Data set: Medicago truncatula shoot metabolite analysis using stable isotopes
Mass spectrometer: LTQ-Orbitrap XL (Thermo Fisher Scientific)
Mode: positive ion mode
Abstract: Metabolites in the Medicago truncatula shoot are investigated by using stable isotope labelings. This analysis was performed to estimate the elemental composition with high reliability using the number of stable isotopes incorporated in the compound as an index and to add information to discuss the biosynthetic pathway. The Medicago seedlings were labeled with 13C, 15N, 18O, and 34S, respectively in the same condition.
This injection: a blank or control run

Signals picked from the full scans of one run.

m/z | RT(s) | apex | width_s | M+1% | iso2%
722.497 | 2602 | 1.3e4 | 75 | - | -
143.107 | 2602 | 1.2e4 | 16 | - | -
331.321 | 2602 | 1.1e4 | 27 | - | -
327.254 | 2604 | 2.1e4 | 27 | - | -
266.191 | 2604 | 1.6e4 | 56 | - | -
469.205 | 2604 | 1.4e4 | 25 | - | -
548.308 | 2604 | 1.4e4 | 46 | - | -
439.195 | 2604 | 1.3e4 | 9 | - | -
552.339 | 2604 | 1.2e4 | 64 | - | -
329.269 | 2604 | 1.2e4 | 18 | - | -
188.651 | 2604 | 1.1e4 | 61 | - | -
751.541 | 2606 | 2.1e4 | 400 | - | -
188.621 | 2606 | 1.8e4 | 729 | - | -
395.223 | 2606 | 1.2e4 | 18 | - | -
753.620 | 2608 | 1.5e4 | 23 | - | -
427.379 | 2608 | 1.4e4 | 13 | - | -
508.276 | 2608 | 1.3e4 | 79 | - | -
547.274 | 2608 | 1.3e4 | 48 | - | -
418.749 | 2608 | 1.3e4 | 16 | - | -
151.097 | 2608 | 1.2e4 | 11 | - | -
113.964 | 2608 | 1.2e4 | 16 | - | -
399.766 | 2610 | 3.6e4 | 308 | - | -
404.265 | 2610 | 1.5e4 | 215 | - | -
394.299 | 2610 | 1.3e4 | 37 | - | -
470.261 | 2610 | 1.3e4 | 20 | - | -
478.330 | 2610 | 1.2e4 | 14 | - | -
526.287 | 2610 | 1.2e4 | 16 | - | -
155.143 | 2610 | 1.1e4 | 25 | - | -
299.259 | 2610 | 1.0e4 | 14 | - | -
511.252 | 2611 | 1.6e4 | 91 | - | -
304.176 | 2611 | 1.5e4 | 64 | - | -
236.144 | 2611 | 1.1e4 | 11 | - | -
645.310 | 2613 | 1.4e4 | 18 | - | -
873.482 | 2613 | 1.3e4 | 63 | - | -
183.102 | 2613 | 1.2e4 | 44 | - | -
325.202 | 2615 | 1.8e4 | 32 | - | -
360.239 | 2615 | 1.6e4 | 41 | - | -
372.320 | 2615 | 1.5e4 | 85 | - | -
235.170 | 2615 | 1.2e4 | 20 | - | -
513.268 | 2619 | 1.6e4 | 30 | - | -
717.440 | 2619 | 1.3e4 | 32 | - | -
585.289 | 2619 | 1.3e4 | 25 | - | -
184.986 | 2619 | 1.2e4 | 20 | - | -
761.517 | 2619 | 1.2e4 | 19 | - | -
792.566 | 2620 | 3.6e4 | 463 | - | -
299.241 | 2620 | 1.8e4 | 121 | - | -
390.774 | 2620 | 1.5e4 | 25 | - | -
334.187 | 2620 | 1.4e4 | 53 | - | -
215.128 | 2620 | 1.4e4 | 12 | - | -
603.300 | 2620 | 1.2e4 | 21 | - | -
312.363 | 2622 | 3.2e4 | 14 | - | -
411.768 | 2622 | 2.6e4 | 74 | - | -
561.326 | 2622 | 1.7e4 | 28 | - | -
710.485 | 2622 | 1.6e4 | 122 | - | -
270.132 | 2622 | 1.5e4 | 23 | - | -
590.355 | 2622 | 1.4e4 | 28 | - | -
378.241 | 2622 | 1.2e4 | 20 | - | -
608.366 | 2622 | 1.2e4 | 12 | - | -
109.101 | 2622 | 1.2e4 | 19 | - | -
457.242 | 2622 | 1.2e4 | 20 | - | -
851.549 | 2624 | 1.5e4 | 93 | - | -
100.510 | 2624 | 1.4e4 | 26 | - | -
298.246 | 2624 | 1.3e4 | 21 | - | -
606.350 | 2624 | 1.3e4 | 10 | - | -
411.200 | 2624 | 1.3e4 | 62 | - | -
778.611 | 2624 | 1.2e4 | 12 | - | -
539.284 | 2626 | 1.4e4 | 16 | - | -
789.622 | 2626 | 1.2e4 | 12 | - | -
755.626 | 2627 | 2.7e4 | 356 | - | -
320.207 | 2627 | 1.5e4 | 14 | - | -
513.232 | 2627 | 1.4e4 | 46 | - | -
593.382 | 2627 | 1.3e4 | 40 | - | -
137.133 | 2627 | 1.3e4 | 25 | - | -
771.649 | 2627 | 1.3e4 | 94 | - | -
753.619 | 2627 | 1.3e4 | 12 | - | -
783.602 | 2627 | 1.2e4 | 19 | - | -
439.231 | 2627 | 1.2e4 | 18 | - | -
265.253 | 2627 | 1.1e4 | 14 | - | -
105.042 | 2627 | 9.3e3 | 12 | - | -
200.289 | 2629 | 2.0e4 | 30 | - | -
320.256 | 2629 | 1.8e4 | 9 | - | -
102.536 | 2629 | 1.8e4 | 21 | - | -
354.319 | 2629 | 1.2e4 | 12 | - | -
427.379 | 2629 | 1.1e4 | 12 | - | -
823.554 | 2631 | 2.2e4 | 428 | - | -
255.232 | 2631 | 1.9e4 | 201 | - | -
598.492 | 2631 | 1.4e4 | 25 | - | -
786.587 | 2633 | 2.7e4 | 67 | - | -
758.501 | 2633 | 2.2e4 | 21 | - | -
335.220 | 2633 | 1.5e4 | 37 | - | -
439.195 | 2633 | 1.5e4 | 28 | - | -
481.242 | 2633 | 1.2e4 | 12 | - | -
564.339 | 2633 | 1.1e4 | 16 | - | -
153.091 | 2633 | 1.1e4 | 10 | - | -
782.535 | 2634 | 2.6e4 | 53 | - | -
110.020 | 2634 | 1.9e4 | 108 | - | -
352.197 | 2634 | 1.3e4 | 49 | - | -
760.514 | 2636 | 3.0e4 | 389 | - | -
758.608 | 2636 | 2.7e4 | 37 | - | -
431.244 | 2636 | 2.5e4 | 600 | - | -
411.770 | 2636 | 2.1e4 | 40 | - | -
758.502 | 2636 | 1.9e4 | 14 | - | -
357.153 | 2636 | 1.8e4 | 67 | - | -
427.213 | 2636 | 1.7e4 | 114 | - | -
802.537 | 2636 | 1.5e4 | 48 | - | -
235.170 | 2636 | 1.3e4 | 16 | - | -
741.527 | 2638 | 2.8e4 | 237 | - | -
747.519 | 2638 | 2.7e4 | 352 | - | -
782.643 | 2638 | 2.4e4 | 48 | - | -
580.370 | 2638 | 2.3e4 | 337 | - | -
346.259 | 2638 | 1.3e4 | 17 | - | -
256.116 | 2638 | 1.3e4 | 33 | - | -
144.077 | 2638 | 1.1e4 | 21 | - | -
377.739 | 2640 | 3.0e4 | 71 | - | -
566.354 | 2640 | 2.1e4 | 623 | - | -
568.334 | 2640 | 1.5e4 | 21 | - | -
601.516 | 2640 | 1.5e4 | 18 | - | -
427.195 | 2640 | 1.4e4 | 21 | - | -
777.545 | 2640 | 1.4e4 | 32 | 101 | -
453.210 | 2640 | 1.3e4 | 28 | - | -
462.271 | 2640 | 1.3e4 | 26 | - | -
790.046 | 2641 | 1.8e4 | 32 | - | -
780.638 | 2641 | 1.6e4 | 33 | - | -
440.268 | 2641 | 1.4e4 | 25 | - | -
730.529 | 2641 | 1.4e4 | 44 | - | -
855.771 | 2641 | 1.3e4 | 19 | - | -
111.081 | 2641 | 1.1e4 | 21 | - | -
759.604 | 2643 | 2.1e4 | 106 | - | -
195.123 | 2643 | 1.4e4 | 12 | - | -
603.300 | 2643 | 1.4e4 | 19 | - | -
485.237 | 2643 | 1.3e4 | 18 | - | -
171.138 | 2643 | 1.2e4 | 19 | - | -
783.624 | 2643 | 1.2e4 | 19 | - | -
709.524 | 2643 | 1.2e4 | 23 | - | -
478.331 | 2643 | 1.2e4 | 18 | - | -
227.128 | 2643 | 1.1e4 | 26 | - | -
282.251 | 2643 | 1.1e4 | 14 | - | -
448.255 | 2645 | 2.1e4 | 510 | - | -
816.651 | 2645 | 1.7e4 | 84 | - | -
647.326 | 2645 | 1.4e4 | 16 | - | -
178.036 | 2645 | 1.3e4 | 12 | - | -
429.229 | 2645 | 1.3e4 | 11 | - | -
604.370 | 2645 | 1.1e4 | 23 | - | -
721.468 | 2647 | 2.5e4 | 424 | 40 | -
375.257 | 2647 | 1.8e4 | 51 | - | -
717.446 | 2647 | 1.4e4 | 14 | - | -
266.191 | 2647 | 1.3e4 | 38 | - | -
548.308 | 2647 | 1.1e4 | 16 | - | -
294.243 | 2648 | 3.1e4 | 10 | - | -
758.613 | 2648 | 3.0e4 | 25 | - | -
701.477 | 2648 | 2.3e4 | 409 | - | -
601.517 | 2648 | 1.8e4 | 33 | - | -
761.517 | 2648 | 1.3e4 | 21 | - | -
804.576 | 2648 | 1.3e4 | 28 | - | -
109.101 | 2648 | 1.3e4 | 11 | - | -
591.300 | 2648 | 1.2e4 | 30 | - | -
464.250 | 2648 | 1.0e4 | 12 | - | -
758.514 | 2650 | 2.7e4 | 53 | - | -
316.225 | 2650 | 1.9e4 | 9 | - | -
780.618 | 2650 | 1.3e4 | 19 | - | -
387.199 | 2650 | 1.2e4 | 42 | - | -
536.308 | 2650 | 1.2e4 | 12 | - | -
789.622 | 2652 | 1.6e4 | 44 | - | -
417.241 | 2652 | 1.3e4 | 18 | - | -
390.213 | 2652 | 1.3e4 | 25 | - | -
417.153 | 2654 | 2.1e4 | 12 | - | -
603.367 | 2654 | 1.9e4 | 300 | - | -
360.265 | 2654 | 1.4e4 | 163 | - | -
778.611 | 2654 | 1.3e4 | 11 | - | -
346.223 | 2654 | 1.3e4 | 14 | - | -
686.449 | 2654 | 1.2e4 | 14 | - | -
759.616 | 2654 | 1.2e4 | 14 | - | -
439.231 | 2654 | 1.2e4 | 14 | - | -
412.198 | 2655 | 1.8e4 | 12 | - | -
585.289 | 2655 | 1.5e4 | 59 | - | -
771.575 | 2655 | 1.5e4 | 86 | - | -
758.498 | 2655 | 1.2e4 | 23 | - | -
360.239 | 2655 | 1.2e4 | 17 | - | -
797.665 | 2655 | 1.1e4 | 12 | - | -
736.486 | 2657 | 1.4e4 | 9 | - | -
404.265 | 2657 | 1.3e4 | 19 | - | -
481.242 | 2657 | 1.3e4 | 28 | - | -
526.287 | 2657 | 1.2e4 | 19 | - | -
853.765 | 2659 | 1.8e4 | 95 | - | -
346.259 | 2659 | 1.4e4 | 28 | - | -
323.147 | 2659 | 9.6e3 | 10 | - | -
732.556 | 2661 | 2.7e4 | 124 | - | -
200.292 | 2661 | 2.1e4 | 30 | - | -
212.632 | 2661 | 1.8e4 | 21 | - | -
764.546 | 2661 | 1.6e4 | 136 | - | -
753.619 | 2661 | 1.4e4 | 47 | - | -
278.191 | 2661 | 1.2e4 | 16 | - | -
188.654 | 2661 | 1.0e4 | 14 | - | -
645.311 | 2661 | 1.0e4 | 9 | - | -
782.547 | 2662 | 3.6e4 | 14 | - | -
334.187 | 2662 | 1.7e4 | 45 | - | -
353.158 | 2662 | 1.6e4 | 90 | - | -
332.280 | 2662 | 1.4e4 | 44 | - | -
522.292 | 2662 | 1.4e4 | 85 | - | -
776.572 | 2662 | 1.3e4 | 10 | - | -
770.064 | 2662 | 1.1e4 | 12 | - | -
758.529 | 2664 | 4.0e4 | 42 | - | -
719.487 | 2664 | 2.4e4 | 141 | - | -
200.201 | 2664 | 1.9e4 | 9 | - | -
608.365 | 2664 | 1.5e4 | 16 | - | -
1455.046 | 2664 | 1.3e4 | 11 | - | -
606.349 | 2664 | 1.2e4 | 30 | - | -
854.768 | 2668 | 1.8e4 | 111 | - | -
856.775 | 2668 | 1.3e4 | 12 | - | -
101.060 | 2668 | 1.3e4 | 9 | - | -
708.491 | 2668 | 1.3e4 | 14 | - | -
630.386 | 2668 | 9.8e3 | 14 | - | -
760.642 | 2669 | 3.4e4 | 347 | - | -
819.596 | 2669 | 3.3e4 | 402 | - | -
422.239 | 2671 | 1.3e4 | 14 | - | -
423.200 | 2671 | 1.1e4 | 21 | - | -
758.610 | 2673 | 3.4e4 | 38 | - | -
786.586 | 2673 | 2.8e4 | 24 | - | -
579.527 | 2673 | 2.3e4 | 470 | - | -
727.454 | 2673 | 2.1e4 | 612 | - | -
501.268 | 2673 | 1.6e4 | 52 | - | -
255.160 | 2673 | 1.6e4 | 10 | - | -
531.242 | 2673 | 1.5e4 | 37 | - | -
418.749 | 2673 | 1.4e4 | 31 | - | -
624.360 | 2673 | 1.3e4 | 12 | - | -
477.232 | 2673 | 1.2e4 | 16 | - | -
758.536 | 2674 | 3.8e4 | 28 | - | -
469.205 | 2674 | 1.3e4 | 17 | - | -
758.474 | 2674 | 1.1e4 | 19 | - | -
807.638 | 2674 | 1.0e4 | 23 | - | -
735.482 | 2676 | 3.3e4 | 410 | - | -
706.476 | 2676 | 1.8e4 | 240 | - | -
804.576 | 2676 | 1.6e4 | 26 | - | -
629.316 | 2676 | 1.5e4 | 44 | - | -
256.116 | 2676 | 1.2e4 | 14 | - | -
746.572 | 2676 | 1.2e4 | 12 | - | -
498.328 | 2678 | 1.2e4 | 66 | - | -
440.268 | 2678 | 1.2e4 | 9 | - | -
773.554 | 2680 | 3.0e4 | 325 | - | -
410.239 | 2680 | 1.9e4 | 373 | - | -
303.232 | 2680 | 1.7e4 | 12 | - | -
506.297 | 2680 | 1.6e4 | 69 | - | -
780.618 | 2680 | 1.5e4 | 31 | - | -
741.469 | 2680 | 1.3e4 | 43 | - | -
270.131 | 2680 | 1.3e4 | 16 | - | -
568.334 | 2680 | 1.3e4 | 49 | - | -
439.231 | 2680 | 1.3e4 | 28 | - | -
137.133 | 2680 | 1.2e4 | 43 | - | -
178.036 | 2680 | 1.2e4 | 16 | - | -
478.330 | 2680 | 1.2e4 | 21 | - | -
831.379 | 2680 | 1.2e4 | 7 | - | -
431.190 | 2680 | 1.2e4 | 14 | - | -
620.365 | 2680 | 1.1e4 | 17 | - | -
541.299 | 2680 | 1.0e4 | 17 | - | -
709.482 | 2681 | 4.0e4 | 421 | - | -
280.264 | 2681 | 2.1e4 | 10 | - | -
576.961 | 2681 | 1.5e4 | 16 | - | -
329.269 | 2681 | 1.4e4 | 43 | - | -
243.136 | 2683 | 2.5e4 | 9 | - | -
520.312 | 2683 | 1.3e4 | 10 | - | -
801.197 | 2683 | 1.2e4 | 59 | - | -
490.302 | 2683 | 1.1e4 | 12 | - | -
319.225 | 2685 | 2.7e4 | 38 | - | -
724.522 | 2685 | 2.4e4 | 48 | - | -
409.755 | 2685 | 1.7e4 | 12 | - | -
782.064 | 2685 | 1.6e4 | 12 | - | -
688.492 | 2685 | 1.5e4 | 21 | - | -
411.769 | 2685 | 1.5e4 | 23 | - | -
860.539 | 2685 | 1.5e4 | 55 | - | -
449.267 | 2685 | 1.4e4 | 19 | - | -
513.232 | 2685 | 1.3e4 | 16 | - | -
172.153 | 2687 | 1.6e4 | 24 | - | -
266.191 | 2687 | 1.3e4 | 40 | - | -
621.377 | 2687 | 1.3e4 | 17 | - | -
469.314 | 2687 | 1.0e4 | 23 | - | -
851.348 | 2688 | 2.5e4 | 10 | - | -
357.152 | 2688 | 1.8e4 | 64 | - | -
781.621 | 2688 | 1.7e4 | 250 | - | -
689.494 | 2688 | 1.4e4 | 28 | - | -
439.195 | 2688 | 1.4e4 | 36 | - | -
374.218 | 2688 | 1.2e4 | 24 | - | -
429.229 | 2688 | 1.0e4 | 26 | - | -
704.460 | 2690 | 3.8e4 | 409 | - | -
782.528 | 2690 | 2.0e4 | 40 | - | -
589.351 | 2690 | 1.9e4 | 178 | - | -
855.771 | 2690 | 1.7e4 | 92 | - | -
539.283 | 2690 | 1.5e4 | 59 | - | -
778.537 | 2690 | 1.4e4 | 29 | - | -
212.632 | 2690 | 1.4e4 | 12 | - | -
758.488 | 2690 | 1.3e4 | 21 | - | -
802.537 | 2690 | 1.2e4 | 16 | - | -
1456.050 | 2690 | 1.0e4 | 22 | - | -
837.540 | 2692 | 3.8e4 | 495 | - | -
314.269 | 2692 | 2.6e4 | 47 | - | -
599.487 | 2692 | 2.1e4 | 22 | - | -
396.223 | 2692 | 2.1e4 | 417 | - | -
485.237 | 2692 | 1.1e4 | 40 | - | -
786.586 | 2694 | 2.2e4 | 31 | - | -
299.241 | 2694 | 1.7e4 | 52 | - | -
332.280 | 2694 | 1.7e4 | 26 | - | -
598.492 | 2694 | 1.6e4 | 64 | - | -
606.349 | 2694 | 1.5e4 | 10 | - | -
478.302 | 2694 | 1.3e4 | 38 | - | -
564.412 | 2694 | 1.3e4 | 14 | - | -
508.276 | 2694 | 1.3e4 | 10 | - | -
730.529 | 2694 | 1.2e4 | 22 | - | -
799.569 | 2695 | 1.8e4 | 346 | - | -
534.328 | 2695 | 1.4e4 | 12 | - | -
184.986 | 2695 | 1.3e4 | 24 | - | -
705.472 | 2697 | 3.5e4 | 492 | - | -
786.658 | 2697 | 3.1e4 | 435 | - | -
570.386 | 2697 | 1.8e4 | 76 | - | -
188.634 | 2697 | 1.8e4 | 747 | - | -
375.257 | 2697 | 1.5e4 | 23 | - | -
311.222 | 2697 | 1.3e4 | 27 | - | -
801.585 | 2697 | 1.1e4 | 14 | - | -
372.320 | 2697 | 1.1e4 | 15 | - | -
643.398 | 2697 | 1.1e4 | 17 | - | -
619.398 | 2699 | 2.4e4 | 240 | - | -
731.326 | 2699 | 2.1e4 | 17 | - | -
754.623 | 2699 | 2.0e4 | 400 | - | -
758.499 | 2699 | 1.9e4 | 45 | - | -
297.059 | 2700 | 3.9e4 | 19 | - | -
358.981 | 2700 | 1.8e4 | 15 | - | -
601.516 | 2700 | 1.7e4 | 60 | - | -
410.302 | 2700 | 1.7e4 | 10 | - | -
354.319 | 2700 | 1.4e4 | 64 | - | -
838.543 | 2700 | 1.2e4 | 15 | - | -
758.616 | 2702 | 2.7e4 | 28 | 64 | -
271.227 | 2702 | 2.1e4 | 28 | - | -
595.381 | 2702 | 1.9e4 | 34 | - | -
783.605 | 2702 | 1.8e4 | 73 | - | -
411.768 | 2702 | 1.6e4 | 33 | - | -
292.204 | 2702 | 1.6e4 | 8 | - | -
783.622 | 2702 | 1.5e4 | 61 | - | -
266.233 | 2702 | 1.5e4 | 39 | - | -
116.053 | 2702 | 1.3e4 | 22 | - | -
280.206 | 2702 | 1.2e4 | 10 | - | -
707.508 | 2702 | 1.0e4 | 12 | - | -
814.617 | 2702 | 9.6e3 | 19 | - | -
188.655 | 2702 | 9.4e3 | 40 | - | -
773.656 | 2704 | 3.0e4 | 492 | - | -
753.619 | 2704 | 1.4e4 | 15 | - | -
171.138 | 2704 | 1.3e4 | 31 | - | -
577.060 | 2704 | 1.2e4 | 14 | - | -
759.550 | 2706 | 3.7e4 | 34 | - | -
789.668 | 2706 | 2.4e4 | 301 | - | -
783.549 | 2706 | 2.0e4 | 14 | - | -
667.480 | 2706 | 1.7e4 | 28 | - | -
851.549 | 2706 | 1.7e4 | 22 | - | -
387.199 | 2706 | 1.7e4 | 198 | - | -
250.159 | 2706 | 1.6e4 | 50 | - | -
462.271 | 2706 | 1.2e4 | 10 | - | -
301.217 | 2707 | 2.2e4 | 12 | - | -
645.467 | 2707 | 1.5e4 | 33 | - | -
434.276 | 2707 | 1.5e4 | 17 | - | -
686.449 | 2707 | 1.4e4 | 9 | - | -
437.746 | 2707 | 1.4e4 | 12 | - | -
102.536 | 2707 | 1.4e4 | 22 | - | -
708.491 | 2707 | 1.2e4 | 38 | - | -
788.665 | 2709 | 2.8e4 | 257 | - | -
798.668 | 2709 | 2.0e4 | 92 | - | -
736.514 | 2709 | 1.7e4 | 87 | - | -
585.289 | 2709 | 1.2e4 | 31 | - | -
464.250 | 2709 | 1.1e4 | 21 | - | -
404.244 | 2711 | 2.9e4 | 10 | - | -
605.614 | 2711 | 1.9e4 | 311 | - | -
758.518 | 2711 | 1.8e4 | 21 | - | -
182.985 | 2711 | 1.7e4 | 43 | - | -
927.269 | 2711 | 1.6e4 | 126 | - | -
337.274 | 2711 | 9.9e3 | 12 | - | -
200.299 | 2712 | 2.2e4 | 71 | - | -
334.187 | 2712 | 1.9e4 | 27 | - | -
348.202 | 2712 | 1.6e4 | 105 | - | -
323.241 | 2712 | 1.5e4 | 50 | - | -
375.257 | 2712 | 1.3e4 | 12 | - | -
304.176 | 2712 | 1.2e4 | 17 | - | -
772.520 | 2714 | 3.9e4 | 588 | - | -
579.599 | 2714 | 2.8e4 | 314 | - | -
457.242 | 2714 | 1.7e4 | 41 | - | -
264.175 | 2714 | 1.6e4 | 52 | - | -
531.242 | 2714 | 1.5e4 | 40 | - | -
741.549 | 2714 | 1.5e4 | 126 | - | -
172.153 | 2714 | 1.5e4 | 43 | - | -
575.487 | 2714 | 1.4e4 | 22 | - | -
608.365 | 2714 | 1.1e4 | 10 | - | -
751.295 | 2716 | 2.5e4 | 12 | - | -
789.548 | 2716 | 2.0e4 | 308 | - | -
591.366 | 2716 | 2.0e4 | 584 | - | -
759.612 | 2716 | 1.8e4 | 19 | - | -
789.622 | 2716 | 1.5e4 | 48 | - | -
410.239 | 2716 | 1.5e4 | 26 | - | -
759.527 | 2716 | 1.3e4 | 17 | - | -
477.232 | 2716 | 1.1e4 | 9 | - | -
756.629 | 2718 | 3.5e4 | 329 | - | -
489.232 | 2718 | 1.8e4 | 235 | - | -
782.520 | 2718 | 1.8e4 | 15 | - | -
761.517 | 2718 | 1.6e4 | 50 | - | -
802.537 | 2718 | 1.3e4 | 15 | - | -
753.619 | 2718 | 1.3e4 | 50 | - | -
